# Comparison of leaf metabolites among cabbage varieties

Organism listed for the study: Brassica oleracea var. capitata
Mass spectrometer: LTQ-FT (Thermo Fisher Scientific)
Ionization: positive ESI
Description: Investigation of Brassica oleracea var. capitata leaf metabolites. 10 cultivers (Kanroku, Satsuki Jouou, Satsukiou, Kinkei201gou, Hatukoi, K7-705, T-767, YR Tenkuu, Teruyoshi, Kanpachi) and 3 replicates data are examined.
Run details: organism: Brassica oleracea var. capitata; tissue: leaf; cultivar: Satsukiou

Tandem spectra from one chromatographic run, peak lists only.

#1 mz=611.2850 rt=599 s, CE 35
	peak 579.270 / 13
	peak 578.237 / 29
	peak 450.344 / 23
	peak 449.288 / 100
	peak 448.259 / 45
	peak 437.220 / 12
	peak 399.250 / 26
	peak 398.232 / 96
	peak 397.236 / 41
	peak 195.103 / 14

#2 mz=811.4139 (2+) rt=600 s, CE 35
	peak 1165.568 / 16
	peak 1164.580 / 8
	peak 788.502 / 19
	peak 737.948 / 7
	peak 736.830 / 100
	peak 728.087 / 6
	peak 722.729 / 11
	peak 680.579 / 35
	peak 679.867 / 12
	peak 666.183 / 11

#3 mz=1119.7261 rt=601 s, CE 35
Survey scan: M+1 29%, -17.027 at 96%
	peak 1008.603 / 100
	peak 504.147 / 40

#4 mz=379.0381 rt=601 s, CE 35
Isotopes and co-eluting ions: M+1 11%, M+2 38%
	peak 310.993 / 100
	peak 310.006 / 32

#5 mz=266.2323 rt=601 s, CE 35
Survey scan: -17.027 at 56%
	peak 257.810 / 7
	peak 257.037 / 6
	peak 249.176 / 100
	peak 248.146 / 37
	peak 238.011 / 54
	peak 230.152 / 7
	peak 220.050 / 8
	peak 202.033 / 30
	peak 166.104 / 5

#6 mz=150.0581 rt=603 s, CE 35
	peak 133.083 / 100
	peak 104.137 / 28

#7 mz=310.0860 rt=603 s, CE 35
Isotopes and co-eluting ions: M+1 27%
	peak 292.055 / 6
	peak 234.996 / 21
	peak 181.108 / 100
	peak 179.090 / 15
	peak 164.025 / 27
	peak 162.109 / 5

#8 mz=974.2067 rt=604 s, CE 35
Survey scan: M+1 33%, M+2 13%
	peak 614.602 / 36
	peak 308.134 / 100

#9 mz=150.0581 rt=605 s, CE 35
	peak 133.082 / 100
	peak 104.074 / 31

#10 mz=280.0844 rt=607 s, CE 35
	peak 264.980 / 7
	peak 263.291 / 6
	peak 262.052 / 10
	peak 249.210 / 10
	peak 245.028 / 5
	peak 244.062 / 21
	peak 235.964 / 5
	peak 206.034 / 5
	peak 118.144 / 100

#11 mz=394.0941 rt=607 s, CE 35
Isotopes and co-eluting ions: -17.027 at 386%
	peak 385.914 / 10
	peak 376.004 / 80
	peak 363.428 / 19
	peak 350.039 / 100
	peak 347.848 / 45
	peak 330.361 / 10
	peak 325.947 / 13
	peak 309.990 / 13
	peak 303.673 / 13
	peak 179.147 / 11

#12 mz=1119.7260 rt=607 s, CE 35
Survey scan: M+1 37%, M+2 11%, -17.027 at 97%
	peak 987.966 / 100
	peak 876.665 / 74
	peak 729.761 / 57

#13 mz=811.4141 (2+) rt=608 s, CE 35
	peak 1165.584 / 15
	peak 1164.586 / 13
	peak 788.547 / 17
	peak 787.873 / 7
	peak 737.531 / 19
	peak 736.723 / 100
	peak 722.751 / 13
	peak 680.518 / 38
	peak 679.802 / 17
	peak 666.210 / 11

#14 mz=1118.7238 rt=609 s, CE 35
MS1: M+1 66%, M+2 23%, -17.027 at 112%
	peak 955.053 / 77
	peak 930.797 / 17
	peak 831.654 / 20
	peak 647.842 / 100

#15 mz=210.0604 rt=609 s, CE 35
	peak 192.872 / 100
	peak 175.063 / 6

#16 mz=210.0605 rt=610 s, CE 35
	peak 192.882 / 100
	peak 175.041 / 6

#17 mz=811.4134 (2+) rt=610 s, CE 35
	peak 1165.616 / 11
	peak 1164.594 / 16
	peak 788.528 / 15
	peak 787.879 / 9
	peak 737.463 / 20
	peak 736.592 / 100
	peak 722.642 / 13
	peak 680.534 / 28
	peak 679.916 / 27
	peak 666.122 / 11

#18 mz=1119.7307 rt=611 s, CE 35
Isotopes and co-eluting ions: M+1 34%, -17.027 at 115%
	peak 1101.608 / 52
	peak 943.274 / 54
	peak 908.304 / 100

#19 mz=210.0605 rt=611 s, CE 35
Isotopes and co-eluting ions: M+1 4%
	peak 192.882 / 100
	peak 175.012 / 6

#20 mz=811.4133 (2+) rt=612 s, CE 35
	peak 1165.513 / 20
	peak 1164.516 / 12
	peak 1065.533 / 7
	peak 788.255 / 20
	peak 737.447 / 30
	peak 736.708 / 100
	peak 722.964 / 18
	peak 681.016 / 13
	peak 680.134 / 55
	peak 666.167 / 12

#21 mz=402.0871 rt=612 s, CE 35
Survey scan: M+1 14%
	peak 386.289 / 50
	peak 384.293 / 88
	peak 370.388 / 34
	peak 340.422 / 34
	peak 250.017 / 40
	peak 237.283 / 13
	peak 231.155 / 100
	peak 195.033 / 18
	peak 154.087 / 59
	peak 151.120 / 16

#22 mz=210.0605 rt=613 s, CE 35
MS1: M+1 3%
	peak 192.921 / 100
	peak 175.026 / 6

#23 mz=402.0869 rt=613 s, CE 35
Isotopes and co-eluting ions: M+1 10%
	peak 386.947 / 7
	peak 386.048 / 100
	peak 383.984 / 45
	peak 340.200 / 17
	peak 248.311 / 13
	peak 239.990 / 8
	peak 133.146 / 14

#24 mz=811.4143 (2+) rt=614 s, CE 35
	peak 1221.587 / 7
	peak 1165.622 / 11
	peak 1164.548 / 17
	peak 788.149 / 20
	peak 737.436 / 17
	peak 736.589 / 100
	peak 722.688 / 14
	peak 680.556 / 34
	peak 679.875 / 27
	peak 666.085 / 13

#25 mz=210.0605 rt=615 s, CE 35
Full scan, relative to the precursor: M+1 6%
	peak 192.937 / 100
	peak 175.025 / 5

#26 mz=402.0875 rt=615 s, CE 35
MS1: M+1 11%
	peak 386.307 / 33
	peak 385.286 / 68
	peak 383.863 / 10
	peak 339.851 / 100
	peak 313.328 / 26
	peak 296.317 / 51
	peak 288.194 / 17
	peak 150.837 / 15

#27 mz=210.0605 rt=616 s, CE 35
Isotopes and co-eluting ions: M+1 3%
	peak 192.937 / 100
	peak 174.970 / 6

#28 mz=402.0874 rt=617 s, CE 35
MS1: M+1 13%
	peak 386.417 / 18
	peak 385.263 / 9
	peak 384.165 / 100
	peak 366.291 / 13
	peak 320.176 / 38
	peak 314.040 / 22
	peak 240.252 / 11

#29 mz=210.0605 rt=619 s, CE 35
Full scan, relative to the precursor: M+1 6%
	peak 192.929 / 100
	peak 174.998 / 6

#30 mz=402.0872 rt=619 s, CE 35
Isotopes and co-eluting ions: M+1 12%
	peak 386.077 / 7
	peak 384.257 / 100
	peak 304.177 / 36
	peak 296.076 / 14
	peak 270.126 / 20
	peak 251.247 / 47
	peak 197.907 / 14
	peak 190.225 / 22
	peak 165.029 / 14

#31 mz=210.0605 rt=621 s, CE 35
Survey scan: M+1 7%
	peak 192.957 / 100
	peak 175.052 / 6

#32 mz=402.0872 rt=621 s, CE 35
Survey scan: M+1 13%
	peak 392.260 / 55
	peak 385.105 / 20
	peak 384.044 / 99
	peak 357.849 / 33
	peak 341.319 / 23
	peak 273.297 / 24
	peak 240.188 / 100
	peak 210.175 / 60
	peak 205.259 / 37
	peak 151.099 / 49

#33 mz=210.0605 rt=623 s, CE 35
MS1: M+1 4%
	peak 192.937 / 100
	peak 174.983 / 6

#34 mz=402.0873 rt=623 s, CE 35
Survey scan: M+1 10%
	peak 387.151 / 9
	peak 386.139 / 7
	peak 384.719 / 48
	peak 370.328 / 100
	peak 339.927 / 17
	peak 286.148 / 15
	peak 208.944 / 6
	peak 195.186 / 16
	peak 176.147 / 21
	peak 167.218 / 30

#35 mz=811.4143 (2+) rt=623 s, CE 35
	peak 1165.580 / 17
	peak 1164.557 / 22
	peak 793.618 / 13
	peak 788.148 / 32
	peak 737.016 / 100
	peak 736.319 / 79
	peak 722.455 / 11
	peak 681.014 / 15
	peak 680.056 / 72
	peak 666.075 / 19

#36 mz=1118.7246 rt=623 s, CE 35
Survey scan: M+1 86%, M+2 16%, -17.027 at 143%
	peak 909.145 / 100

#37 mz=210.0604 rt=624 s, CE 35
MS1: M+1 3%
	peak 192.926 / 100
	peak 175.006 / 6

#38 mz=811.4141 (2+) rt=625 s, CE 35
	peak 1165.565 / 14
	peak 1164.561 / 15
	peak 1065.454 / 8
	peak 788.197 / 20
	peak 737.469 / 27
	peak 736.614 / 100
	peak 722.557 / 12
	peak 680.959 / 9
	peak 680.089 / 52
	peak 666.100 / 13

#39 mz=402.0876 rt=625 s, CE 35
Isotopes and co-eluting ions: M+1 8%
	peak 383.941 / 100
	peak 356.711 / 37
	peak 345.321 / 100
	peak 339.271 / 68
	peak 329.990 / 31
	peak 311.847 / 36
	peak 290.326 / 62
	peak 240.087 / 29
	peak 219.784 / 22
	peak 195.146 / 46

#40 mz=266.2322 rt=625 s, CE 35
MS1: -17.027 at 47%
	peak 251.109 / 27
	peak 249.114 / 71
	peak 248.303 / 23
	peak 237.954 / 100
	peak 224.971 / 6
	peak 203.080 / 7
	peak 201.992 / 61
	peak 174.013 / 13
	peak 167.163 / 8
	peak 166.087 / 18

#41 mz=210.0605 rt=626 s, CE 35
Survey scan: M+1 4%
	peak 192.903 / 100
	peak 174.979 / 6

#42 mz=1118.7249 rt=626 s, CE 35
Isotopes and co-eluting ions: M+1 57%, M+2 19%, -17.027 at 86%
	peak 1100.893 / 100
	peak 612.389 / 48

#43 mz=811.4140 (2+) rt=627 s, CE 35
	peak 1165.578 / 11
	peak 1164.527 / 15
	peak 788.149 / 17
	peak 737.445 / 28
	peak 736.661 / 100
	peak 727.958 / 7
	peak 722.742 / 15
	peak 680.541 / 51
	peak 679.792 / 16
	peak 666.142 / 16

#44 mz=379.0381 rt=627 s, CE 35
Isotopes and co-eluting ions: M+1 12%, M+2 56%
	peak 311.060 / 100
	peak 310.097 / 35

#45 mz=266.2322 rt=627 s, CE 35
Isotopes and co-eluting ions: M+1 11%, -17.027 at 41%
	peak 251.078 / 32
	peak 249.903 / 6
	peak 249.003 / 95
	peak 248.135 / 36
	peak 238.065 / 100
	peak 202.127 / 86
	peak 195.184 / 12
	peak 173.952 / 7
	peak 166.059 / 9

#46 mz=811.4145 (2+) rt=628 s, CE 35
	peak 1165.559 / 13
	peak 1164.523 / 13
	peak 793.185 / 8
	peak 788.126 / 18
	peak 737.464 / 18
	peak 736.591 / 100
	peak 722.917 / 14
	peak 681.000 / 9
	peak 680.082 / 48
	peak 666.399 / 9

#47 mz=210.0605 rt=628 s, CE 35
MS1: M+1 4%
	peak 192.950 / 100
	peak 175.053 / 6

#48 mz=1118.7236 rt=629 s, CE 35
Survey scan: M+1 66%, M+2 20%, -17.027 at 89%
	peak 1086.610 / 100
	peak 680.439 / 56
	peak 666.402 / 26
	peak 485.218 / 75

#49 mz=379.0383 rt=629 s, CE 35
	peak 310.961 / 100
	peak 309.970 / 31

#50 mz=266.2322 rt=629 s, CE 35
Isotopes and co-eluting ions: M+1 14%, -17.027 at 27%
	peak 251.025 / 17
	peak 249.152 / 67
	peak 248.259 / 37
	peak 237.986 / 100
	peak 229.987 / 5
	peak 202.018 / 55
	peak 174.119 / 10
	peak 167.182 / 8

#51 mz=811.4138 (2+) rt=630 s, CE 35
	peak 1165.570 / 13
	peak 1164.588 / 13
	peak 1065.425 / 8
	peak 788.143 / 16
	peak 737.538 / 15
	peak 736.657 / 100
	peak 722.699 / 15
	peak 681.044 / 14
	peak 680.126 / 47
	peak 666.087 / 12

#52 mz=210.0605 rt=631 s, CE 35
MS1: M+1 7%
	peak 192.948 / 100
	peak 174.968 / 5

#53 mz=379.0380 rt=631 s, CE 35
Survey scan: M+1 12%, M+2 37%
	peak 311.021 / 100
	peak 310.139 / 38

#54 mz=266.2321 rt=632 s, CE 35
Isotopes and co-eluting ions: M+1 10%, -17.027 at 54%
	peak 251.068 / 9
	peak 249.119 / 68
	peak 237.903 / 100
	peak 223.061 / 10
	peak 203.027 / 5
	peak 202.055 / 45
	peak 195.102 / 7
	peak 174.158 / 6
	peak 166.009 / 9
	peak 164.058 / 6

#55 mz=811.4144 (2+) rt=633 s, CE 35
	peak 1165.517 / 16
	peak 1164.480 / 11
	peak 1065.542 / 7
	peak 788.430 / 15
	peak 737.456 / 25
	peak 736.662 / 100
	peak 722.732 / 10
	peak 680.993 / 14
	peak 680.143 / 53
	peak 666.191 / 13

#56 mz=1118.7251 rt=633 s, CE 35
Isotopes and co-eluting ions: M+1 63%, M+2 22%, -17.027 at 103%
	peak 1037.220 / 100
	peak 963.045 / 41
	peak 909.621 / 62

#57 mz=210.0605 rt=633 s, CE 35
	peak 192.946 / 100
	peak 175.060 / 7

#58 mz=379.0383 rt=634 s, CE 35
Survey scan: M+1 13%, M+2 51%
	peak 310.974 / 100
	peak 310.049 / 41

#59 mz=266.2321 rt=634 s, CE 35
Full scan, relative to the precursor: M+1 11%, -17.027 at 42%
	peak 257.233 / 11
	peak 251.000 / 27
	peak 250.165 / 7
	peak 249.017 / 75
	peak 248.180 / 23
	peak 238.033 / 100
	peak 202.036 / 54
	peak 174.127 / 9
	peak 167.053 / 10
	peak 166.146 / 7

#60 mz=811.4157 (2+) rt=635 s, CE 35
	peak 1165.578 / 11
	peak 1164.514 / 15
	peak 1065.542 / 6
	peak 788.175 / 17
	peak 737.491 / 15
	peak 736.639 / 100
	peak 723.141 / 9
	peak 680.507 / 29
	peak 679.811 / 25
	peak 666.146 / 10

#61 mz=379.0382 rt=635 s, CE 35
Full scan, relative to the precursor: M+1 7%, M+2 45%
	peak 311.008 / 100
	peak 309.992 / 30

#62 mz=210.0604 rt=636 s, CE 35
	peak 192.897 / 100
	peak 175.068 / 6

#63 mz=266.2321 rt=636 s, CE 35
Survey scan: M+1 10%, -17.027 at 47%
	peak 251.160 / 16
	peak 250.053 / 11
	peak 249.153 / 81
	peak 248.119 / 19
	peak 239.098 / 6
	peak 238.004 / 100
	peak 225.044 / 8
	peak 202.019 / 64
	peak 166.038 / 10
	peak 119.151 / 10

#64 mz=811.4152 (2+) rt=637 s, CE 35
	peak 1165.578 / 19
	peak 1164.525 / 14
	peak 1066.489 / 10
	peak 788.414 / 29
	peak 737.497 / 45
	peak 736.763 / 100
	peak 722.812 / 13
	peak 681.030 / 25
	peak 680.182 / 57
	peak 666.380 / 18

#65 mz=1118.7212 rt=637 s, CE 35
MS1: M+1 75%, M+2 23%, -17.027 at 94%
	peak 557.457 / 100

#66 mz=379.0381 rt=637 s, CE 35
	peak 310.946 / 100
	peak 309.971 / 31

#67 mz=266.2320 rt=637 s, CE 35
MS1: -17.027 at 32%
	peak 250.975 / 21
	peak 248.980 / 66
	peak 248.133 / 15
	peak 238.036 / 100
	peak 236.239 / 5
	peak 202.983 / 7
	peak 202.019 / 37
	peak 166.104 / 12
	peak 136.107 / 4
	peak 120.050 / 5

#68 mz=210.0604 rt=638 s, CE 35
	peak 192.932 / 100
	peak 174.993 / 6

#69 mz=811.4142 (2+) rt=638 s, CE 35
	peak 1221.644 / 8
	peak 1165.570 / 12
	peak 1164.517 / 15
	peak 788.142 / 21
	peak 737.388 / 17
	peak 736.638 / 100
	peak 722.720 / 14
	peak 680.485 / 44
	peak 679.825 / 19
	peak 666.147 / 18

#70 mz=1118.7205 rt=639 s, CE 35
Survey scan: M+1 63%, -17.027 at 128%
	peak 1046.226 / 100
	peak 666.978 / 88
	peak 608.872 / 77

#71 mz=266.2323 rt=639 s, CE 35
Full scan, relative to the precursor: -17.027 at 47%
	peak 251.031 / 34
	peak 249.136 / 62
	peak 248.255 / 22
	peak 238.035 / 100
	peak 236.134 / 5
	peak 225.161 / 6
	peak 223.174 / 10
	peak 202.095 / 64
	peak 174.020 / 6
	peak 166.066 / 18

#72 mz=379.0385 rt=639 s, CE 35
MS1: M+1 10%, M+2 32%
	peak 310.982 / 100
	peak 309.980 / 32

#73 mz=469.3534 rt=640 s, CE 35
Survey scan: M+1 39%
	peak 451.045 / 100
	peak 448.947 / 15
	peak 425.038 / 17
	peak 423.227 / 13
	peak 394.282 / 15
	peak 378.846 / 20
	peak 331.193 / 14
	peak 298.145 / 11
	peak 244.984 / 17
	peak 214.043 / 12

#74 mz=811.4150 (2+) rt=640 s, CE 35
	peak 1222.530 / 6
	peak 1165.540 / 13
	peak 1164.520 / 10
	peak 793.640 / 9
	peak 788.481 / 20
	peak 736.855 / 100
	peak 723.069 / 11
	peak 680.988 / 9
	peak 680.171 / 38
	peak 666.135 / 10

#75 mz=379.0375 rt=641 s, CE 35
	peak 310.963 / 100
	peak 309.979 / 30

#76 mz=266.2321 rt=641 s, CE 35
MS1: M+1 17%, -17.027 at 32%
	peak 251.066 / 15
	peak 249.127 / 41
	peak 238.081 / 100
	peak 230.049 / 6
	peak 225.121 / 5
	peak 224.153 / 7
	peak 219.923 / 10
	peak 202.095 / 67
	peak 167.101 / 9
	peak 166.078 / 8

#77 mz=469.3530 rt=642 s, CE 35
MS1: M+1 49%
	peak 451.067 / 100
	peak 394.148 / 41
	peak 376.355 / 39
	peak 371.137 / 41
	peak 356.989 / 44
	peak 355.435 / 83
	peak 350.138 / 38
	peak 340.181 / 40
	peak 327.235 / 33
	peak 241.151 / 33

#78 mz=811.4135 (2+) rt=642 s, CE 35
	peak 1221.622 / 9
	peak 1165.513 / 16
	peak 1164.523 / 16
	peak 788.204 / 22
	peak 737.033 / 100
	peak 736.254 / 54
	peak 723.112 / 12
	peak 680.968 / 14
	peak 680.078 / 62
	peak 666.114 / 14

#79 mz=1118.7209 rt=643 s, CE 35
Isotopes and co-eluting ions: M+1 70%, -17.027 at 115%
	peak 926.326 / 44
	peak 876.466 / 67
	peak 817.962 / 85
	peak 634.380 / 100
	peak 372.450 / 52

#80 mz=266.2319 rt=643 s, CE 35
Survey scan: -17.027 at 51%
	peak 250.912 / 17
	peak 249.110 / 63
	peak 248.094 / 12
	peak 238.070 / 100
	peak 225.012 / 5
	peak 201.943 / 44
	peak 192.171 / 5
	peak 173.940 / 7
	peak 166.087 / 9
	peak 136.024 / 5

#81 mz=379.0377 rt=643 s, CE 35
	peak 310.956 / 100
	peak 309.973 / 33

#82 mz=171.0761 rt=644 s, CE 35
	peak 153.165 / 31
	peak 143.136 / 4
	peak 139.041 / 21
	peak 130.142 / 6
	peak 89.106 / 100

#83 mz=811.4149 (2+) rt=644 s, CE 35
	peak 1165.544 / 12
	peak 1164.518 / 16
	peak 793.192 / 8
	peak 788.108 / 19
	peak 737.450 / 24
	peak 736.618 / 100
	peak 722.685 / 14
	peak 681.001 / 9
	peak 680.103 / 50
	peak 666.450 / 8

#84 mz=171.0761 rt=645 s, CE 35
	peak 154.080 / 5
	peak 153.074 / 36
	peak 143.016 / 5
	peak 139.100 / 20
	peak 130.087 / 5
	peak 89.126 / 100

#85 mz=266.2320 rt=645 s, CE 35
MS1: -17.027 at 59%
	peak 251.059 / 18
	peak 250.236 / 6
	peak 249.104 / 62
	peak 248.276 / 36
	peak 239.059 / 6
	peak 238.112 / 100
	peak 224.964 / 10
	peak 202.109 / 56
	peak 167.126 / 8
	peak 166.190 / 9

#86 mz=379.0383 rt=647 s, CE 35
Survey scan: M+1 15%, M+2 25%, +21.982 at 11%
	peak 310.931 / 100
	peak 309.962 / 31

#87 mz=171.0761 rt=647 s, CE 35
	peak 154.127 / 9
	peak 153.136 / 100
	peak 150.181 / 13
	peak 143.090 / 10
	peak 139.043 / 42
	peak 135.169 / 16
	peak 130.017 / 14
	peak 111.010 / 4
	peak 99.129 / 5
	peak 97.035 / 5

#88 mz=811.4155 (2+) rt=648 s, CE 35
	peak 1165.646 / 11
	peak 1164.526 / 13
	peak 788.553 / 16
	peak 787.841 / 8
	peak 737.441 / 17
	peak 736.631 / 100
	peak 723.124 / 7
	peak 681.029 / 11
	peak 680.102 / 42
	peak 666.131 / 12

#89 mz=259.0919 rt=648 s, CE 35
	peak 130.074 / 100

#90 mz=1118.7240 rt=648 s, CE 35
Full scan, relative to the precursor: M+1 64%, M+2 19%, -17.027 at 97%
	peak 1077.430 / 100

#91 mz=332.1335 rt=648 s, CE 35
	peak 314.133 / 100
	peak 170.081 / 8
	peak 152.181 / 6

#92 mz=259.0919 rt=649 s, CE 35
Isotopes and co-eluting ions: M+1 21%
	peak 130.090 / 100

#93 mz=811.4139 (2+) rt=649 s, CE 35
	peak 1165.633 / 9
	peak 1164.595 / 15
	peak 793.218 / 10
	peak 788.612 / 15
	peak 787.821 / 8
	peak 737.494 / 20
	peak 736.622 / 100
	peak 723.034 / 8
	peak 680.504 / 30
	peak 679.786 / 25

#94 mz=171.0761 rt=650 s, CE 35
	peak 154.188 / 6
	peak 153.185 / 100
	peak 150.112 / 6
	peak 139.080 / 33
	peak 135.144 / 6
	peak 130.089 / 12

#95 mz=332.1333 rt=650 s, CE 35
	peak 314.134 / 100
	peak 170.082 / 9
	peak 152.183 / 7

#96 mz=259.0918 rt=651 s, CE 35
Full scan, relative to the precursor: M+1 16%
	peak 242.063 / 9
	peak 241.015 / 49
	peak 239.959 / 7
	peak 218.031 / 37
	peak 213.219 / 26
	peak 199.242 / 9
	peak 185.074 / 100
	peak 175.108 / 11
	peak 137.943 / 11
	peak 130.978 / 19

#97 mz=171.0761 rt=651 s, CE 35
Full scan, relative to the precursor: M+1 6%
	peak 153.095 / 59
	peak 143.125 / 5
	peak 139.090 / 19
	peak 130.165 / 4
	peak 89.122 / 100

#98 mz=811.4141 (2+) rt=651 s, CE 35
	peak 1165.590 / 10
	peak 1164.540 / 16
	peak 793.214 / 8
	peak 788.576 / 12
	peak 787.813 / 7
	peak 737.483 / 23
	peak 736.606 / 100
	peak 722.654 / 9
	peak 680.111 / 45
	peak 666.134 / 11

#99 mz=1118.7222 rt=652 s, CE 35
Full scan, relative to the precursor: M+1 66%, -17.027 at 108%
	peak 648.204 / 100

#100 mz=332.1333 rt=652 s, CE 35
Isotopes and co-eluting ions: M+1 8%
	peak 314.157 / 100
	peak 170.144 / 8
	peak 152.115 / 7
